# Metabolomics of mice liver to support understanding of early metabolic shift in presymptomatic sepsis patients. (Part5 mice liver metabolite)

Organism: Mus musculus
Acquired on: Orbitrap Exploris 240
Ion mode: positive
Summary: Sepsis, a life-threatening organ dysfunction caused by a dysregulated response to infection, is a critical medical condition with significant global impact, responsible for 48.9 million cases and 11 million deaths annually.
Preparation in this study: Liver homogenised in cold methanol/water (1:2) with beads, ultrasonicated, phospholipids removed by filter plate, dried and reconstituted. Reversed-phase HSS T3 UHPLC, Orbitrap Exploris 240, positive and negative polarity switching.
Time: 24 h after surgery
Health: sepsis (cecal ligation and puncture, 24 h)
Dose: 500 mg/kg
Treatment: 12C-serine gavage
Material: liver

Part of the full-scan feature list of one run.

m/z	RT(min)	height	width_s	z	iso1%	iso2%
337.272	12.26	1.1e5	86	-	-	-
249.206	12.26	8.6e4	102	-	-	-
570.458	12.28	2.8e5	7	1	36	-
109.065	12.28	8.6e4	75	-	-	-
193.970	12.28	7.8e4	18	-	-	-
172.170	12.28	7.4e4	22	-	-	-
309.240	12.30	9.3e4	24	-	-	-
70.065	12.30	8.7e4	88	-	-	-
565.855	12.30	8.2e4	11	-	-	-
526.431	12.31	2.8e5	9	1	32	-
804.490	12.31	1.5e5	5	-	-	-
716.438	12.31	7.8e4	4	-	-	-
642.479	12.32	1.9e5	7	-	-	-
422.348	12.34	1.1e5	17	-	-	-
315.134	12.34	7.6e4	19	-	-	-
258.215	12.35	8.1e4	47	-	-	-
365.303	12.35	7.9e4	5	-	-	-
495.345	12.35	7.4e4	7	-	-	-
479.371	12.36	3.2e5	33	-	-	-
482.405	12.36	2.8e5	7	1	29	-
503.887	12.36	1.2e5	21	-	-	-
517.778	12.37	9.9e4	16	-	-	-
624.236	12.37	8.1e4	28	-	-	-
257.248	12.37	7.6e4	39	-	-	-
385.379	12.39	2.0e5	7	-	-	-
557.348	12.39	8.8e4	56	-	-	-
598.452	12.40	2.8e5	7	1	35	-
289.274	12.40	2.8e5	12	-	-	-
439.379	12.40	2.6e5	20	1	39	-
331.284	12.41	5.9e5	7	1	21	-
313.274	12.41	5.8e5	7	1	20	-
438.379	12.41	2.8e5	8	-	-	-
369.240	12.41	1.6e5	6	-	-	-
115.039	12.42	1.3e5	67	-	-	-
691.350	12.42	9.2e4	3	-	-	-
246.862	12.42	7.4e4	18	-	-	-
427.303	12.44	2.5e5	7	-	-	-
394.353	12.44	2.0e5	9	-	-	-
377.326	12.44	1.1e5	8	-	-	-
88.022	12.44	7.4e4	51	-	-	-
554.428	12.45	2.6e5	7	1	38	-
333.300	12.45	2.3e5	15	-	-	-
350.326	12.45	1.8e5	9	-	-	-
272.258	12.45	7.7e4	9	-	-	-
193.122	12.46	7.6e4	4	-	-	-
471.796	12.47	7.7e5	5	-	-	-
294.920	12.47	6.6e5	4	-	-	-
507.793	12.47	2.7e5	4	-	-	-
149.961	12.47	2.6e5	3	-	-	-
148.977	12.47	1.7e5	5	-	-	-
387.310	12.47	8.8e4	4	-	-	-
579.362	12.47	8.1e4	15	-	-	-
136.990	12.47	7.9e4	32	-	-	-
511.327	12.47	7.7e4	10	-	-	-
587.868	12.48	8.1e4	21	-	-	-
297.242	12.48	7.8e4	31	-	-	-
325.199	12.48	7.6e4	82	-	-	-
348.275	12.50	2.5e5	7	-	-	-
433.332	12.51	8.4e4	3	-	-	-
331.889	12.51	7.9e4	5	-	-	-
760.580	12.56	9.8e4	13	-	-	-
267.195	12.56	7.7e4	55	-	-	-
294.920	12.57	9.7e5	3	-	-	-
470.812	12.57	5.2e5	3	-	-	-
507.793	12.57	4.3e5	3	-	-	-
521.772	12.57	3.1e5	3	-	-	-
502.839	12.57	9.8e4	9	-	-	-
144.066	12.57	8.5e4	97	-	-	-
521.829	12.57	8.2e4	16	-	-	-
315.253	12.58	7.7e4	11	-	-	-
200.164	12.59	8.0e4	13	-	-	-
131.070	12.61	8.1e4	59	-	-	-
716.552	12.63	1.4e5	11	-	-	-
546.488	12.63	8.4e4	28	-	-	-
246.862	12.66	9.1e4	20	-	-	-
369.384	12.67	7.8e4	28	-	-	-
672.525	12.68	1.9e5	14	1	42	-
564.359	12.69	8.8e4	24	-	-	-
691.350	12.69	7.6e4	19	-	-	-
628.499	12.70	3.1e5	12	1	37	-
137.096	12.73	7.9e4	89	-	-	-
215.126	12.73	7.8e4	45	-	-	-
103.050	12.73	7.6e4	27	-	-	-
136.990	12.75	7.4e4	10	-	-	-
584.473	12.76	3.9e5	12	1	32	-
609.380	12.76	9.5e4	93	-	-	-
127.075	12.76	7.9e4	14	-	-	-
491.309	12.77	7.7e4	17	-	-	-
255.158	12.78	7.6e4	85	-	-	-
285.221	12.79	1.4e5	7	-	-	-
540.447	12.80	4.8e5	12	1	28	-
181.987	12.81	7.4e4	9	-	-	-
471.796	12.82	1.7e5	3	-	-	-
521.773	12.82	1.5e5	8	-	-	-
625.588	12.83	8.7e4	9	-	-	-
517.778	12.85	7.7e4	16	-	-	-
494.173	12.86	7.9e4	5	-	-	-
573.359	12.86	7.5e4	7	-	-	-
496.421	12.87	4.3e5	13	1	37	-
445.120	12.87	1.1e5	7	-	-	-
